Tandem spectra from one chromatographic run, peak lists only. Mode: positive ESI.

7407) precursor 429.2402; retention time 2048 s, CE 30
409.8380=100;222.7875=95;234.0545=86;69.8947=81

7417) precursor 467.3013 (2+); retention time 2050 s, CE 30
89.0605=100;133.0863=85;177.1123=30;87.0451=16;102.0682=13;149.1177=11;73.0290=11;80.0553=10;221.1384=9;91.5955=8

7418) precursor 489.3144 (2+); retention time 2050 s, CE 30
89.0606=100;133.0864=86;177.1124=27;87.0448=14;91.5922=14;102.0682=10;80.0554=10;149.1178=10;221.1385=7;73.0293=6

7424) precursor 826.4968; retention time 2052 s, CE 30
223.9728=100;475.2168=74;815.9394=50;338.4170=45;200.9781=37;114.8525=36

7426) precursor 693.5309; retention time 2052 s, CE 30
148.0136=100;586.5176=43;568.5054=35;130.0032=22;587.5198=16;693.5292=16;569.5051=14;363.8586=8;115.8706=7;123.0696=6

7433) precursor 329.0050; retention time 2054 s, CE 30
98.9848=100;159.0418=14;184.9691=11;174.9922=9;227.0169=5;176.9893=4;90.9773=3;110.1313=2;157.8677=2;85.9940=2

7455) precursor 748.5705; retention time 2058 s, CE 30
748.5701=100;184.0739=23;720.1615=9;371.8721=9;597.4960=9;510.7822=9;117.9559=8;52.9070=7;265.1911=7;267.3094=7

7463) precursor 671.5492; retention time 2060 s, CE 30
206.1908=100;207.1940=32;529.5158=21;234.2217=20;528.5138=18;235.2249=10;530.5223=10;67.0550=7;105.0706=4;208.1978=3

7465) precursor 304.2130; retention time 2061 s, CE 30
111.1175=100;69.0707=31;112.1207=8;199.1696=6

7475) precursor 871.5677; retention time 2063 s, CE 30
283.0195=100;71.0864=29;85.1021=22;589.5512=10;265.0096=9;284.0218=6;99.0812=5;251.1208=3

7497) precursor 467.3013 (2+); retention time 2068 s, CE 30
89.0606=100;133.0864=91;177.1126=27;91.5917=18;87.0451=15;73.0291=13;124.0814=13;149.1175=12;102.0683=11;221.1396=10

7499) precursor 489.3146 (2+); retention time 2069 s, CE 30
89.0606=100;133.0864=91;177.1125=38;87.0448=15;91.5950=14;102.0683=11;80.0557=11;73.0289=9;327.2523=8;131.0704=8

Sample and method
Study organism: Reticulitermes speratus
Mass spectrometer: Q Exactive
Sample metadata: tissue: Worker midgut content; isolate: WMC_MT548; organism: Reticulitermes speratus
